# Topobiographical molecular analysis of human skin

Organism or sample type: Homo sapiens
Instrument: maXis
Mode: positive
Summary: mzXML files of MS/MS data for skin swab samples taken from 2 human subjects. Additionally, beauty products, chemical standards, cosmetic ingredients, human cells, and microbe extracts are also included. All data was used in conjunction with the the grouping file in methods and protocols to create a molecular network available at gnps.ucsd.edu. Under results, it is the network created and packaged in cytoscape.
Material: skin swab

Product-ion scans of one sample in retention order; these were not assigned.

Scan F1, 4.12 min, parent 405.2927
'387.238': 100
'245.138': 32
'369.226': 27
'217.142': 23
'227.128': 18
'388.241': 17
'171.102': 13
'189.113': 9
'125.097': 9
'389.244': 8
'97.102': 5
'370.231': 5
'199.131': 5
'313.201': 4

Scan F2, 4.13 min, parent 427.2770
'425.213': 100
'425.251': 87
'143.109': 30
'213.120': 26
'393.266': 25
'261.105': 25
'107.090': 22
'245.061': 22
'172.005': 21
'243.163': 21
'295.186': 21
'357.211': 21
'133.101': 21
'151.113': 21

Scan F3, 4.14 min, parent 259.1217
'223.168': 100
'178.998': 91
'257.249': 91
'105.033': 84
'238.084': 72
'198.098': 67
'239.091': 65
'243.101': 65
'179.046': 60
'117.093': 58
'239.128': 58
'105.003': 56
'159.118': 56
'240.134': 56

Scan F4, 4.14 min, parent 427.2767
'425.220': 100
'267.155': 21
'369.196': 21
'395.290': 20
'391.276': 19
'307.176': 18
'375.211': 18
'393.217': 18
'375.251': 17
'244.082': 17
'263.108': 17
'137.094': 16
'245.126': 15
'269.167': 15

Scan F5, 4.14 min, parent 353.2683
'351.216': 100
'333.200': 73
'235.137': 58
'102.056': 56
'147.066': 50
'193.126': 50
'157.016': 46
'165.087': 46
'237.106': 46
'350.678': 46
'91.055': 44
'157.097': 44
'335.192': 44
'117.068': 42

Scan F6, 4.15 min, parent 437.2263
'435.271': 100
'435.233': 57
'275.084': 36
'419.279': 26
'193.159': 21
'197.044': 21
'277.141': 21
'137.136': 20
'371.256': 20
'399.233': 20
'157.063': 19
'121.063': 18
'225.068': 18
'295.124': 18

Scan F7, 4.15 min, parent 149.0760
'105.034': 100
'109.085': 13
'121.096': 13
'106.039': 12
'101.060': 10
'123.117': 10
'142.126': 10
'132.005': 9

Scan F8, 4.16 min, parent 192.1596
'119.049': 100
'91.054': 17
'135.118': 17
'147.121': 16
'105.032': 16
'133.103': 11
'113.998': 10
'131.084': 10
'147.044': 10
'94.039': 9
'120.054': 9
'100.078': 9
'151.999': 9
'139.003': 8

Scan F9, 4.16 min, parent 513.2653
'261.109': 100
'275.089': 97
'511.248': 21
'276.087': 12
'262.111': 11
'239.125': 9
'441.287': 9
'261.154': 8
'291.152': 8
'156.090': 7
'472.666': 7
'185.052': 7
'129.067': 7
'155.104': 7

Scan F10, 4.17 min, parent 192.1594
'119.050': 100
'105.034': 46
'123.040': 13
'135.115': 13
'118.063': 12
'100.077': 10
'167.986': 9
'184.096': 8
'140.102': 8
'175.059': 8
'105.066': 8
'108.943': 7
'161.073': 7
'171.080': 7

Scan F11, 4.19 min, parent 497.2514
'261.109': 100
'262.114': 12
'259.093': 7
'337.104': 4
'461.325': 4
'495.256': 3
'335.232': 3
'460.310': 3
'257.118': 3
'495.293': 3
'233.152': 3
'437.167': 2
'495.159': 2
'163.083': 2

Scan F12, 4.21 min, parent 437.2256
'377.156': 100
'435.271': 29
'378.159': 25
'435.245': 23
'317.136': 17
'235.134': 14
'175.110': 11
'236.136': 9
'435.163': 6
'165.094': 6
'295.155': 5
'129.065': 5
'435.191': 5
'142.077': 5

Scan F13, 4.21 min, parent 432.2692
'235.132': 100
'295.153': 69
'245.137': 27
'236.135': 23
'227.127': 22
'142.076': 17
'105.069': 12
'133.098': 11
'193.126': 10
'228.130': 9
'244.094': 8
'416.237': 8
'129.069': 7
'145.100': 7

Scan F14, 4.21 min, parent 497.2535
'261.109': 100
'259.094': 56
'260.097': 14
'437.176': 7
'262.116': 6
'337.097': 5
'117.070': 5
'107.088': 5
'495.221': 4
'495.323': 3
'251.966': 3
'340.113': 3
'198.095': 3
'231.167': 3

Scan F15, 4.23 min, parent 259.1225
'125.091': 100
'117.000': 91
'163.078': 91
'164.076': 86
'207.143': 76
'106.033': 69
'251.017': 69
'97.100': 64
'91.053': 62
'224.091': 60
'165.123': 55
'166.093': 55
'195.128': 55
'198.087': 55

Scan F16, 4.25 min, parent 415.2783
'227.127': 100
'171.102': 93
'125.096': 50
'261.109': 48
'397.221': 37
'189.112': 37
'262.115': 20
'398.229': 17
'228.133': 16
'107.087': 15
'97.100': 14
'129.066': 14
'172.099': 14
'395.234': 14

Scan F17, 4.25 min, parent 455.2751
'239.123': 100
'261.108': 45
'453.229': 38
'267.123': 37
'147.075': 25
'210.828': 25
'283.165': 25
'409.233': 25
'125.053': 25
'213.094': 25
'303.150': 25
'189.126': 24
'220.091': 24
'363.224': 24

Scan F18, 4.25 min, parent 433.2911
'245.138': 100
'415.233': 54
'227.126': 45
'397.221': 24
'416.234': 22
'171.098': 11
'228.130': 9
'239.166': 9
'246.145': 8
'213.113': 8
'239.128': 8
'261.111': 7
'399.229': 6
'125.091': 6

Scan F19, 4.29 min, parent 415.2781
'227.128': 100
'171.101': 84
'189.111': 45
'397.221': 40
'125.095': 27
'261.114': 20
'398.225': 18
'279.232': 15
'295.151': 13
'413.208': 13
'155.104': 12
'109.064': 12
'235.133': 11
'233.115': 11

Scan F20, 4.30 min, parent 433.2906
'227.128': 100
'415.233': 95
'245.138': 47
'397.221': 36
'416.234': 23
'228.129': 11
'97.100': 10
'246.139': 9
'189.111': 8
'398.223': 8
'171.101': 8
'125.096': 5
'417.234': 5
'399.220': 2

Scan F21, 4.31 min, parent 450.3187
'415.234': 100
'227.130': 65
'245.138': 42
'416.237': 26
'397.220': 22
'125.095': 14
'228.128': 12
'433.201': 9
'241.143': 8
'261.106': 8
'398.229': 8
'447.250': 8
'135.084': 8
'209.156': 7

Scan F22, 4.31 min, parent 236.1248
'163.075': 100
'105.034': 41
'234.081': 14
'117.092': 13
'179.040': 10
'123.041': 8
'218.133': 7
'195.094': 7
'215.125': 7
'198.075': 6
'137.059': 6
'161.138': 6
'102.036': 6
'148.049': 6

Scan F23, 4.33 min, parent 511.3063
'363.204': 100
'201.079': 28
'327.186': 27
'345.196': 27
'183.069': 26
'367.179': 20
'381.216': 15
'219.089': 14
'489.310': 14
'346.197': 13
'237.103': 12
'364.213': 12
'509.226': 11
'328.187': 11

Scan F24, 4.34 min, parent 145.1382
'117.091': 100
'103.076': 94
'115.075': 91
'109.101': 44
'129.092': 29
'110.107': 25
'143.106': 25
'101.062': 23
'116.079': 21
'99.085': 18
'105.073': 17
'135.060': 15
'112.037': 13
'122.021': 13

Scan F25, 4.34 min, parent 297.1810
'107.049': 100
'133.066': 15
'108.052': 12
'277.216': 5
'133.099': 4
'95.082': 4
'134.069': 4
'235.135': 3
'127.076': 3
'295.189': 3
'295.228': 3
'167.142': 3
'272.141': 3
'229.152': 2

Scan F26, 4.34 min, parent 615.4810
'489.311': 100
'363.204': 65
'345.192': 52
'219.089': 49
'327.182': 43
'237.102': 42
'471.297': 35
'201.080': 28
'183.071': 25
'490.312': 22
'364.209': 22
'220.092': 16
'346.197': 15
'255.110': 13

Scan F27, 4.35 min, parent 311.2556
'293.211': 100
'275.201': 29
'107.048': 29
'223.132': 27
'247.088': 20
'105.073': 19
'219.090': 17
'294.216': 17
'123.083': 16
'125.099': 16
'211.166': 16
'205.157': 15
'149.057': 15
'211.133': 14

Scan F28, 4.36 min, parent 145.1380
'103.074': 100
'117.090': 77
'104.080': 55
'122.021': 36
'86.878': 23
'109.101': 23
'130.079': 21
'116.077': 20
'119.089': 20
'116.103': 20
'104.011': 18
'116.858': 18
'115.074': 17
'96.092': 16

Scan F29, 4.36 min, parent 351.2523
'349.196': 100
'251.111': 31
'163.119': 30
'139.115': 27
'241.010': 27
'312.106': 27
'99.043': 26
'107.047': 25
'142.079': 25
'160.123': 25
'314.203': 25
'254.117': 24
'340.121': 24
'344.329': 24

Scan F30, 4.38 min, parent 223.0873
'207.032': 100
'209.012': 50
'191.001': 25
'208.035': 21
'180.984': 19
'196.974': 17
'133.012': 17
'210.992': 14
'104.983': 13
'114.999': 12
'119.000': 12
'124.165': 11
'208.912': 11
'107.086': 11

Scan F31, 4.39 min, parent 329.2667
'149.058': 100
'105.033': 32
'293.211': 32
'313.235': 22
'277.211': 20
'167.106': 19
'113.093': 18
'157.120': 18
'211.133': 17
'296.223': 15
'261.108': 15
'105.070': 14
'185.115': 14
'311.177': 13

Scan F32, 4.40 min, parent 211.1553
'149.059': 100
'193.121': 56
'105.032': 36
'95.048': 31
'147.114': 25
'107.088': 21
'109.101': 20
'194.128': 19
'151.111': 19
'133.100': 16
'150.063': 15
'129.066': 14
'121.098': 13
'175.111': 13

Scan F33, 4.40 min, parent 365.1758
'363.174': 100
'347.201': 76
'363.203': 69
'209.114': 61
'181.124': 55
'185.117': 51
'208.148': 51
'219.086': 51
'121.037': 49
'248.124': 49
'273.132': 49
'304.138': 49
'349.214': 49
'357.167': 49

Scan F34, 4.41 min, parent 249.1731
'247.130': 100
'232.081': 19
'233.115': 18
'159.121': 17
'186.136': 16
'210.092': 15
'227.125': 15
'107.085': 15
'205.164': 14
'215.107': 14
'229.074': 13
'103.052': 12
'127.112': 12
'115.111': 12

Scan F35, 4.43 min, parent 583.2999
'581.365': 100
'583.305': 72
'143.086': 56
'91.053': 50
'311.213': 43
'365.141': 40
'411.874': 40
'267.164': 39
'301.163': 37
'580.390': 37
'581.284': 37
'381.975': 36
'563.359': 36
'581.218': 36

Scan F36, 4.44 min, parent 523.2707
'521.340': 100
'143.086': 30
'223.133': 30
'335.217': 29
'469.256': 26
'471.343': 23
'163.111': 22
'221.157': 22
'225.149': 22
'463.194': 20
'213.113': 19
'337.108': 19
'239.123': 19
'491.293': 18

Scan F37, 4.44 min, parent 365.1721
'363.213': 100
'167.072': 48
'245.089': 38
'346.679': 38
'291.192': 36
'243.099': 35
'271.177': 35
'302.147': 33
'253.221': 31
'291.094': 31
'293.201': 31
'123.117': 29
'153.133': 29
'357.201': 29

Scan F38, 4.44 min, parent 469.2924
'261.111': 100
'233.082': 50
'467.233': 48
'281.140': 29
'315.194': 26
'453.241': 23
'349.171': 19
'233.152': 18
'191.073': 17
'190.117': 17
'244.122': 17
'278.130': 17
'107.085': 16
'115.039': 16

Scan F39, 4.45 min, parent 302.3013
'266.248': 100
'267.249': 27
'284.257': 19
'236.238': 16
'183.176': 11
'266.149': 11
'237.240': 9
'119.083': 8
'277.086': 8
'165.125': 8
'109.102': 8
'110.077': 8
'122.107': 7
'225.143': 7

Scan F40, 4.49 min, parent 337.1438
'335.216': 100
'335.186': 67
'283.173': 49
'335.144': 42
'305.174': 37
'128.062': 36
'237.103': 36
'247.108': 34
'283.089': 34
'179.104': 33
'306.998': 33
'227.116': 32
'208.140': 30
'238.891': 30

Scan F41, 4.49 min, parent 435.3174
'433.256': 100
'227.127': 37
'399.231': 37
'256.121': 33
'359.173': 29
'355.165': 28
'245.136': 27
'277.136': 26
'231.125': 25
'245.065': 25
'334.232': 25
'356.172': 25
'401.222': 25
'93.046': 24

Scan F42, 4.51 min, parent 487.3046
'469.242': 100
'227.128': 48
'470.253': 23
'299.148': 22
'245.137': 18
'451.233': 16
'147.047': 16
'365.202': 14
'191.074': 14
'233.079': 12
'233.118': 11
'283.159': 11
'435.292': 11
'277.144': 10

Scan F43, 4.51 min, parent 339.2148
'337.106': 100
'337.196': 11
'125.095': 11
'249.191': 8
'244.082': 8
'239.973': 7
'233.024': 7
'151.113': 6
'117.069': 6
'123.084': 6
'217.162': 6
'273.155': 6
'319.158': 6
'179.112': 6

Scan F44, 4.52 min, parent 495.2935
'261.109': 100
'437.183': 13
'495.295': 13
'493.235': 13
'493.296': 13
'107.049': 12
'169.099': 12
'400.681': 10
'137.063': 10
'165.057': 10
'317.213': 10
'344.222': 10
'97.067': 9
'105.071': 9

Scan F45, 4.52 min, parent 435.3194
'433.255': 100
'227.127': 67
'399.237': 63
'163.078': 49
'109.066': 35
'361.205': 35
'433.215': 35
'149.035': 32
'165.052': 32
'283.150': 32
'296.105': 32
'306.083': 32
'377.232': 32
'179.043': 31

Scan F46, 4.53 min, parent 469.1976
'261.109': 100
'451.236': 31
'467.265': 26
'201.104': 21
'435.238': 19
'417.303': 18
'267.161': 17
'415.248': 17
'173.050': 16
'450.292': 16
'205.051': 15
'265.180': 15
'345.215': 15
'99.043': 15

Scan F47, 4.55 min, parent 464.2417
'149.022': 100
'149.059': 68
'193.085': 34
'237.075': 27
'429.245': 21
'341.107': 21
'105.033': 18
'150.061': 11
'342.114': 10
'461.254': 10
'211.101': 9
'260.127': 9
'123.082': 8
'163.075': 8

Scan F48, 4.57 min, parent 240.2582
'163.075': 100
'105.033': 40
'183.174': 17
'106.038': 12
'164.079': 10
'153.092': 7
'182.094': 7
'220.097': 6
'111.043': 6
'107.042': 6
'117.091': 6
'206.095': 6
'233.070': 6
'186.084': 6

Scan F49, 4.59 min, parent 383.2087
'323.147': 100
'324.153': 92
'163.079': 64
'121.099': 49
'351.206': 48
'135.079': 45
'332.231': 41
'263.126': 40
'347.225': 40
'381.170': 38
'299.124': 35
'221.133': 34
'103.067': 31
'179.104': 31

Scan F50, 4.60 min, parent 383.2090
'323.148': 100
'121.099': 35
'151.113': 31
'193.159': 31
'381.188': 29
'289.173': 28
'263.119': 27
'203.105': 24
'119.089': 23
'173.125': 23
'214.135': 23
'366.237': 22
'347.193': 20
'349.193': 20

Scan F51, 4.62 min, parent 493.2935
'491.255': 100
'301.091': 74
'491.214': 74
'171.075': 71
'253.107': 71
'387.224': 71
'145.112': 68
'199.199': 68
'143.029': 66
'184.020': 66
'218.148': 66
'456.696': 66
'227.155': 63
'259.169': 63

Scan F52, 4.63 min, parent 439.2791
'245.081': 100
'321.138': 89
'437.273': 71
'141.073': 64
'125.060': 60
'239.146': 58
'243.101': 58
'169.066': 56
'256.105': 56
'319.188': 56
'165.133': 53
'227.128': 53
'253.145': 53
'302.216': 53

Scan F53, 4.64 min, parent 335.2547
'149.060': 100
'150.062': 83
'279.232': 39
'316.279': 39
'211.096': 33
'142.131': 32
'333.171': 32
'167.107': 31
'205.991': 28
'281.139': 27
'317.183': 27
'320.255': 27
'333.203': 27
'121.065': 26

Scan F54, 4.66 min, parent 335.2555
'150.062': 100
'333.201': 99
'149.058': 91
'280.234': 54
'333.310': 45
'317.208': 40
'316.282': 35
'105.034': 31
'125.095': 31
'95.087': 30
'171.138': 30
'281.069': 30
'319.211': 30
'211.078': 29

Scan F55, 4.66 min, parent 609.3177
'117.070': 100
'351.259': 83
'607.403': 76
'609.321': 76
'157.101': 71
'227.057': 70
'607.316': 70
'595.383': 59
'143.088': 58
'205.113': 53
'269.248': 51
'468.172': 47
'480.021': 47
'607.228': 47

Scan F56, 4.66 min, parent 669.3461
'135.079': 100
'141.069': 93
'353.191': 89
'345.174': 84
'143.081': 80
'667.269': 76
'669.347': 71
'337.199': 62
'665.358': 60
'130.079': 58
'159.078': 58
'165.087': 58
'225.107': 58
'380.717': 58

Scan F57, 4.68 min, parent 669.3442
'169.102': 100
'157.101': 92
'353.194': 89
'123.045': 70
'161.092': 61
'409.207': 58
'667.253': 56
'667.368': 56
'323.178': 55
'369.169': 55
'227.140': 53
'243.095': 53
'154.075': 52
'229.164': 50

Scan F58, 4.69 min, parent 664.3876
'527.249': 100
'227.141': 82
'467.224': 70
'347.182': 60
'287.165': 49
'587.267': 48
'528.249': 39
'407.201': 30
'337.200': 27
'661.372': 27
'185.131': 25
'365.136': 24
'107.084': 21
'379.243': 20

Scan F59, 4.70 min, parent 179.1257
'123.042': 100
'161.094': 68
'103.055': 22
'171.037': 22
'94.066': 19
'116.011': 19
'116.064': 19
'127.056': 19
'146.069': 19
'161.131': 19
'91.047': 19
'117.070': 19
'177.101': 19
'133.083': 18

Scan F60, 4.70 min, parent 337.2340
'335.220': 100
'337.232': 75
'335.181': 39
'250.111': 20
'239.214': 19
'190.110': 18
'251.090': 18
'316.283': 18
'329.710': 18
'282.167': 17
'303.203': 17
'168.139': 16
'120.066': 16
'126.105': 16
